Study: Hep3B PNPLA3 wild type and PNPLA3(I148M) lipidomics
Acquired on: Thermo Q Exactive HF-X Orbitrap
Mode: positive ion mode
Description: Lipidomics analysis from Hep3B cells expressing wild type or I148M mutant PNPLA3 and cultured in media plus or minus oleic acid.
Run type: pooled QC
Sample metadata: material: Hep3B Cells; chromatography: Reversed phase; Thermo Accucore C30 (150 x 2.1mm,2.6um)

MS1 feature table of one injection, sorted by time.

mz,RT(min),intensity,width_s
1765.5212,19.97,7.2e6,5
535.4715,19.97,6.7e6,7
649.5178,19.97,6.5e6,6
978.8101,19.97,6.4e6,4
943.7132,19.97,4.9e6,6
1791.5369,19.97,2.8e6,7
1691.4974,19.97,2.6e6,8
814.6962,19.97,2.6e6,9
1638.4606,19.97,2.0e6,13
237.2025,19.97,1.5e6,4
906.7602,19.97,1.5e6,7
1458.0407,19.97,1.5e6,12
841.7147,19.97,1.4e6,14
600.4675,19.97,1.4e6,22
563.5029,19.98,7.7e6,6
561.4872,19.98,5.6e6,8
1827.5372,19.98,5.0e6,3
1777.5213,19.98,4.7e6,7
1713.4924,19.98,4.1e6,4
523.4714,19.98,4.1e6,6
1625.4586,19.98,3.9e6,7
1652.4785,19.98,2.7e6,7
526.4306,19.98,2.3e6,32
1451.0591,19.98,1.9e6,12
1745.4622,19.98,1.8e6,4
1679.4965,19.98,1.5e6,6
230.9430,19.98,1.5e6,3
701.5825,19.98,1.5e6,5
703.6548,19.98,1.3e6,16
579.5255,19.98,1.3e6,14
384.3255,19.98,1.3e6,32
302.7892,19.98,1.3e6,14
1802.5270,19.99,4.6e6,5
623.5029,19.99,4.3e6,5
665.6544,19.99,3.9e6,258
509.4561,19.99,2.9e6,6
537.4865,19.99,2.8e6,7
1751.5054,19.99,2.8e6,7
864.7667,19.99,2.3e6,5
1663.4736,19.99,2.2e6,13
931.0320,19.99,1.6e6,3
901.7246,20.01,7.3e6,5
839.7091,20.01,6.8e6,11
962.8148,20.01,5.6e6,7
551.5028,20.01,5.5e6,8
813.6928,20.01,4.4e6,8
1689.4890,20.01,4.2e6,9
890.7789,20.01,3.1e6,11
917.6985,20.01,2.4e6,5
702.5360,20.01,1.2e6,28
815.6999,20.01,1.2e6,6
1475.0666,20.02,7.6e6,13
893.6986,20.02,2.2e6,5
1743.5275,20.02,1.7e6,10
856.6868,20.02,1.6e6,5
855.6838,20.02,1.6e6,11
787.6777,20.02,1.6e6,5
565.5661,20.02,7.3e5,5
394.3520,20.02,6.1e5,4
942.8118,20.04,1.6e6,5
246.1011,20.04,8.6e5,5
865.7250,20.06,5.5e6,10
916.7941,20.06,2.8e6,15
891.7398,20.06,2.7e6,5
587.5029,20.06,1.9e6,5
825.6934,20.06,1.9e6,4
881.6992,20.06,1.4e6,5
907.7214,20.06,1.0e6,5
759.6721,20.07,1.5e6,10
725.6865,20.07,1.4e6,7
730.6592,20.07,1.3e6,8
988.8317,20.07,1.1e6,5
1006.8410,20.08,3.8e6,7
723.6009,20.08,3.6e6,8
699.6027,20.08,3.1e6,149
971.7445,20.08,2.8e6,7
687.6303,20.08,2.7e6,246
992.8584,20.08,1.3e6,5
933.0740,20.10,4.3e6,5
916.6337,20.10,4.3e6,5
934.0885,20.10,3.0e6,5
964.9077,20.10,1.1e6,7
1836.5308,20.12,2.6e6,4
965.8279,20.12,2.5e6,6
653.5470,20.12,1.9e6,5
1769.5415,20.12,1.7e6,13
966.8448,20.13,3.9e6,5
231.2025,20.13,2.1e6,5
1794.5568,20.13,2.0e6,6
1811.5136,20.13,1.9e6,5
231.4467,20.13,1.5e6,5
658.5092,20.13,1.5e6,44
907.7739,20.14,4.7e6,6
919.7144,20.14,4.3e6,8
899.8918,20.14,3.9e6,3
947.7350,20.14,2.7e6,6
940.8242,20.14,2.5e6,5
1885.6035,20.14,2.4e6,5
231.1956,20.14,2.3e6,5
1883.5986,20.14,2.2e6,4
934.7918,20.14,1.7e6,5
658.5952,20.14,1.6e6,10
890.9588,20.14,1.6e6,6
231.4530,20.14,1.5e6,5
651.5338,20.16,5.1e6,5
881.7525,20.16,4.2e6,10
599.5029,20.16,3.6e6,6
1703.5079,20.19,5.5e6,4
904.7956,20.19,5.2e6,5
841.5862,20.21,6.1e6,9
856.0459,20.21,5.8e6,8
1711.4796,20.21,4.7e6,11
857.0599,20.21,3.7e6,11
218.6920,20.21,3.0e6,13
869.6985,20.22,3.2e6,14
212.4444,20.22,2.0e6,7
829.7044,20.24,3.9e6,7
831.7407,20.24,3.6e6,5
868.2609,20.24,3.3e6,12
218.9431,20.24,2.5e6,14
205.6848,20.24,2.4e6,6
218.9483,20.24,2.4e6,11
867.2681,20.25,6.1e6,8
214.3848,20.25,5.8e6,9
882.3978,20.25,5.1e6,12
857.7573,20.25,4.1e6,10
883.4120,20.25,2.9e6,12
212.1883,20.25,2.8e6,9
879.7842,20.25,2.6e6,9
212.4394,20.25,2.1e6,10
205.6895,20.25,1.8e6,4
815.8970,20.26,4.1e6,5
1685.4635,20.26,3.9e6,10
212.1938,20.26,2.9e6,12
218.6980,20.26,2.6e6,14
575.4760,20.26,2.1e6,10
827.7098,20.28,7.0e6,10
214.3799,20.28,5.9e6,11
908.7557,20.28,2.4e6,11
910.7872,20.30,4.0e6,9
801.6936,20.30,3.4e6,4
892.9521,20.30,2.6e6,9
1737.4958,20.31,3.5e6,10
1710.4799,20.31,3.1e6,5
1807.5711,20.31,2.2e6,7
225.1962,20.31,2.0e6,9
1756.5429,20.33,3.1e6,5
860.7670,20.34,4.8e6,5
931.8154,20.34,4.3e6,8
1781.5548,20.34,4.0e6,6
1712.4851,20.34,2.4e6,4
718.6456,20.34,2.4e6,21
1668.5074,20.35,4.3e6,5
895.7147,20.35,4.1e6,16
905.7992,20.35,3.7e6,14
1005.8567,20.35,1.6e6,5
760.5819,20.35,1.3e6,18
1693.5201,20.37,5.2e6,10
1667.5061,20.37,2.5e6,4
482.4043,20.37,1.7e6,9
700.6052,20.37,1.5e6,7
1835.5946,20.39,3.6e6,6
1026.8466,20.39,3.0e6,5
1030.8700,20.39,2.3e6,13
884.7758,20.39,2.2e6,5
313.3207,20.39,1.9e6,20
1763.5131,20.39,1.7e6,6
231.7002,20.39,1.4e6,3
225.4472,20.39,9.5e5,6
1809.5818,20.40,7.8e6,6
956.8235,20.40,6.8e6,6
982.8405,20.40,4.1e6,5
909.7872,20.40,3.7e6,5
947.7438,20.40,3.5e6,3
1788.5251,20.40,2.2e6,3
834.7548,20.40,1.9e6,6
967.8382,20.40,1.5e6,5
724.6033,20.40,1.3e6,9
921.7290,20.42,3.6e6,6
990.8492,20.42,2.4e6,12
684.6114,20.42,2.3e6,21
942.8390,20.42,2.0e6,5
570.4569,20.43,2.0e6,20
1777.5257,20.43,1.8e6,10
1719.5353,20.45,7.8e6,13
944.8261,20.45,5.1e6,5
1054.8792,20.45,5.0e6,5
909.7299,20.45,3.3e6,7
617.5492,20.45,2.1e6,5
214.3855,20.45,1.8e6,8
658.5952,20.45,1.8e6,16
1028.8612,20.46,7.6e6,11
1694.5249,20.46,4.6e6,13
1774.5781,20.46,4.1e6,9
1821.5841,20.46,2.9e6,5
1739.5111,20.46,2.7e6,5
985.8813,20.46,2.6e6,21
723.6001,20.46,2.6e6,19
863.6902,20.48,4.5e6,4
883.7144,20.48,4.3e6,6
967.8828,20.48,1.7e6,10
215.6981,20.48,1.6e6,5
369.3509,20.48,1.4e6,6
215.9483,20.48,1.3e6,3
1712.4950,20.49,3.2e6,5
1795.5690,20.49,2.7e6,6
668.6162,20.49,2.3e6,14
870.2433,20.49,2.0e6,4
526.4309,20.49,1.6e6,17
215.6922,20.49,1.4e6,6
1686.4769,20.50,2.2e6,4
556.4413,20.50,1.4e6,16
892.7946,20.52,6.8e6,4
931.7716,20.52,6.8e6,4
591.5316,20.52,4.4e6,8
1770.5573,20.52,3.9e6,3
991.8517,20.52,2.3e6,4
1769.5555,20.52,2.0e6,10
955.7796,20.52,1.9e6,8
1860.5969,20.52,1.1e6,8
1630.4946,20.53,5.1e6,3
663.4534,20.53,2.5e6,18
857.6991,20.53,2.5e6,5
666.6008,20.53,2.1e6,21
666.6580,20.53,1.8e6,18
700.6060,20.53,1.4e6,7
867.7858,20.53,1.3e6,4
496.4201,20.53,9.3e5,5
1824.6002,20.55,5.3e6,12
745.6560,20.55,4.7e6,23
815.7079,20.55,4.7e6,4
687.6296,20.55,2.6e6,21
719.6478,20.55,1.8e6,17
669.6258,20.55,1.3e6,5
704.6288,20.55,1.2e6,8
961.8200,20.56,4.2e6,4
1836.6037,20.56,3.6e6,8
969.9609,20.56,3.3e6,3
1020.8925,20.56,2.8e6,4
1849.6141,20.56,2.5e6,4
1939.6618,20.58,7.4e6,4
1034.8724,20.58,6.6e6,5
999.7772,20.58,5.5e6,5
1850.6201,20.58,4.6e6,4
665.5969,20.58,4.2e6,23
970.9500,20.58,2.1e6,3
1019.8770,20.58,2.0e6,3
702.6502,20.58,1.8e6,20
717.6143,20.58,1.7e6,9
244.7145,20.58,1.4e6,3
992.8600,20.58,1.3e6,7
935.8049,20.59,4.4e6,5
993.8597,20.59,2.1e6,8
973.7616,20.61,5.3e6,4
653.5499,20.61,5.3e6,5
1861.6160,20.61,4.1e6,8
994.8748,20.61,3.7e6,4
746.6592,20.61,2.7e6,18
963.9048,20.61,2.0e6,8
725.6862,20.61,1.2e6,10
540.4465,20.61,1.2e6,8
966.8482,20.62,4.0e6,5
822.7526,20.62,3.8e6,4
947.7449,20.62,3.4e6,4
824.7682,20.64,7.7e6,5
923.7444,20.64,6.1e6,4
944.8582,20.65,4.7e6,4
895.9245,20.67,7.1e6,7
885.7881,20.67,5.8e6,4
911.8191,20.67,5.7e6,7
225.6995,20.67,4.7e6,7
225.7063,20.67,3.8e6,6
225.9505,20.67,3.6e6,5
225.8276,20.67,1.9e6,4
1785.5832,20.68,6.5e6,4
225.9568,20.68,2.7e6,4
903.3055,20.70,5.4e6,5
214.3805,20.71,7.2e6,8
902.2996,20.71,2.7e6,5
302.7934,20.71,2.6e6,10
885.4575,20.73,5.3e6,4
870.2489,20.73,5.0e6,4
219.2018,20.73,3.0e6,10
859.7719,20.73,2.9e6,4
932.8278,20.74,4.9e6,13
219.4526,20.74,3.1e6,4
219.4470,20.74,2.7e6,4
858.0891,20.76,6.6e6,4
844.5652,20.76,4.0e6,4
219.1959,20.76,3.4e6,5
212.6979,20.76,3.1e6,6
631.5628,20.76,3.1e6,8
212.6923,20.76,2.3e6,5
843.5732,20.77,6.4e6,6
859.1038,20.77,4.0e6,4
1663.4800,20.80,5.1e6,4
992.8640,20.80,3.8e6,5
1688.4946,20.80,2.8e6,4
206.1937,20.80,2.2e6,4
523.4713,20.82,7.6e6,5
906.8222,20.82,7.1e6,6
214.3824,20.82,5.1e6,15
629.5501,20.82,4.6e6,8
902.9210,20.82,3.9e6,4
665.5978,20.82,3.9e6,24
606.5505,20.82,3.8e6,12
845.6992,20.82,3.5e6,4
1715.5115,20.82,3.3e6,8
1030.8798,20.82,2.6e6,14
1697.5532,20.83,7.5e6,5
1723.5685,20.83,6.2e6,6
601.5183,20.83,5.5e6,5
958.8435,20.83,4.2e6,5
923.7446,20.83,2.2e6,7
614.4831,20.83,1.6e6,19
1775.6001,20.84,4.8e6,11
575.5028,20.84,4.6e6,10
1671.5374,20.84,3.4e6,3
1749.5832,20.86,6.5e6,5
1813.6147,20.86,4.5e6,7
897.7291,20.86,2.4e6,5
1839.6317,20.88,3.4e6,5
699.6026,20.88,3.2e6,21
985.8181,20.89,7.3e6,5
933.7875,20.89,6.6e6,7
1777.6044,20.89,4.2e6,11
681.5808,20.89,2.9e6,4
1865.6477,20.89,2.3e6,5
1891.6629,20.89,2.2e6,4
975.7764,20.89,1.8e6,13
1011.8779,20.89,1.5e6,4
862.7848,20.91,6.5e6,5
959.8013,20.91,5.3e6,6
1815.6266,20.91,5.1e6,10
972.8566,20.91,4.5e6,5
1853.6444,20.91,4.5e6,9
1363.2030,20.91,3.2e6,3
937.7613,20.91,3.0e6,5
1879.6626,20.91,2.6e6,5
663.4526,20.91,2.1e6,19
655.5657,20.91,2.0e6,7
627.5342,20.91,1.5e6,5
690.6179,20.92,7.4e6,5
1827.6289,20.92,6.1e6,6
724.6042,20.92,2.1e6,17
1565.4081,20.92,1.9e6,7
949.7592,20.92,1.4e6,7
663.6394,20.92,1.0e6,6
964.9095,20.92,1.0e6,14
986.8794,20.92,9.4e5,6
1776.6027,20.93,5.7e6,10
1801.6165,20.93,5.0e6,8
1056.8919,20.93,1.3e6,5
937.8195,20.93,1.2e6,5
911.7446,20.95,6.1e6,5
891.7164,20.95,3.8e6,5
891.9010,20.95,3.8e6,5
1769.5583,20.95,3.5e6,4
933.8645,20.95,3.3e6,5
883.0963,20.95,3.0e6,6
898.6350,20.95,2.7e6,4
874.7896,20.95,2.6e6,5
899.6527,20.95,2.2e6,4
884.0884,20.95,2.0e6,4
222.6998,20.95,1.7e6,4
222.7062,20.95,1.3e6,5
222.9510,20.95,1.2e6,5
1743.5452,20.97,3.2e6,4
718.6446,20.97,2.6e6,24
589.5184,20.97,2.5e6,7
704.6295,20.97,1.4e6,15
234.0969,20.97,8.0e5,7
857.4181,20.98,2.8e6,5
872.2772,20.98,2.7e6,5
684.6110,20.98,2.6e6,23
1563.3993,20.98,2.4e6,7
1589.4160,20.98,1.7e6,7
700.6063,20.98,1.5e6,17
725.6866,20.98,1.3e6,16
716.6324,20.99,5.3e6,5
885.7308,20.99,4.6e6,6
563.5025,20.99,4.2e6,7
1717.5263,20.99,2.8e6,4
216.2020,20.99,1.2e6,5
384.3254,20.99,1.2e6,9
216.1962,20.99,1.2e6,6
302.7937,20.99,1.1e6,12
216.4472,20.99,9.8e5,5
1685.5513,21.01,7.3e6,5
1062.9050,21.01,1.4e6,5
1538.3913,21.01,1.1e6,8
680.4804,21.01,9.8e5,13
894.8110,21.03,4.9e6,4
579.5340,21.03,4.3e6,6
1011.8326,21.03,4.1e6,5
985.8780,21.03,2.8e6,19
537.4875,21.03,2.7e6,5
759.6718,21.03,1.7e6,17
707.6035,21.03,1.6e6,14
933.7877,21.04,4.1e6,5
